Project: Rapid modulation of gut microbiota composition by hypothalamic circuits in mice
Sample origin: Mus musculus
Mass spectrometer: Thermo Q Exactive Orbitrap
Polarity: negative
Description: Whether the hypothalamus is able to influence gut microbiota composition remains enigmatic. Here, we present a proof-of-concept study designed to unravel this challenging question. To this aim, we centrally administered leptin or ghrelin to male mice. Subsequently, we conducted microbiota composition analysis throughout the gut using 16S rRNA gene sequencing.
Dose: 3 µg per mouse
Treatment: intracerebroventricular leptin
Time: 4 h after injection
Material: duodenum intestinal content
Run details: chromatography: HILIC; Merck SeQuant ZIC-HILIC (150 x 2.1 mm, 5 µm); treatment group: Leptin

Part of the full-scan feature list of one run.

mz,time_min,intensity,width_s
167.0473,31.56,2.6e4,29
163.8407,31.56,2.6e4,39
453.2858,31.56,2.4e4,58
183.0052,31.61,1.3e5,55
137.0003,31.61,8.0e4,19
766.5422,31.61,3.5e4,184
91.9914,31.61,3.1e4,36
168.0314,31.61,2.9e4,32
255.0877,31.61,2.4e4,26
304.2361,31.67,2.6e4,55
146.9609,31.72,4.8e4,32
179.0576,31.72,2.5e4,84
66.0096,31.77,3.9e5,23
127.0050,31.77,2.8e4,61
266.1506,31.77,2.5e4,19
132.9931,31.83,7.7e5,32
91.0276,31.83,1.6e5,55
201.8025,31.83,3.4e4,107
244.9857,31.83,3.1e4,197
119.9872,31.83,3.0e4,61
94.0122,31.83,2.9e4,26
109.0169,31.83,2.8e4,61
356.9417,31.83,2.8e4,32
146.9731,31.88,5.1e4,48
90.9803,31.94,7.8e4,23
124.9853,31.99,6.2e5,235
229.0869,31.99,4.1e4,104
128.9955,31.99,2.7e4,35
169.0153,31.99,2.7e4,42
146.9611,32.04,5.2e4,55
188.0570,32.04,3.2e4,68
170.0473,32.04,2.7e4,55
185.0937,32.04,2.5e4,61
201.9979,32.04,2.5e4,35
97.0052,32.04,2.4e4,65
66.0097,32.10,4.4e5,52
69.0095,32.10,9.6e4,213
229.0166,32.10,2.5e4,16
90.9861,32.15,2.5e4,35
91.0017,32.20,6.2e5,48
742.5410,32.20,2.8e4,71
137.0005,32.26,7.4e4,29
140.9873,32.26,6.8e4,23
190.9295,32.26,3.0e4,45
86.9973,32.26,2.7e4,29
216.8809,32.31,3.7e4,23
161.9146,32.31,2.6e4,77
148.0166,32.31,2.4e4,16
90.9806,32.37,1.5e5,13
122.0373,32.42,2.4e4,16
149.9893,32.47,4.2e4,48
121.9455,32.53,8.4e5,13
132.9931,32.53,7.9e5,32
191.0206,32.53,3.5e4,77
307.8734,32.53,2.4e4,23
66.0097,32.58,4.6e5,26
112.0054,32.58,3.2e4,58
148.0297,32.58,2.5e4,29
350.1257,32.63,3.0e4,29
201.8025,32.69,2.5e4,29
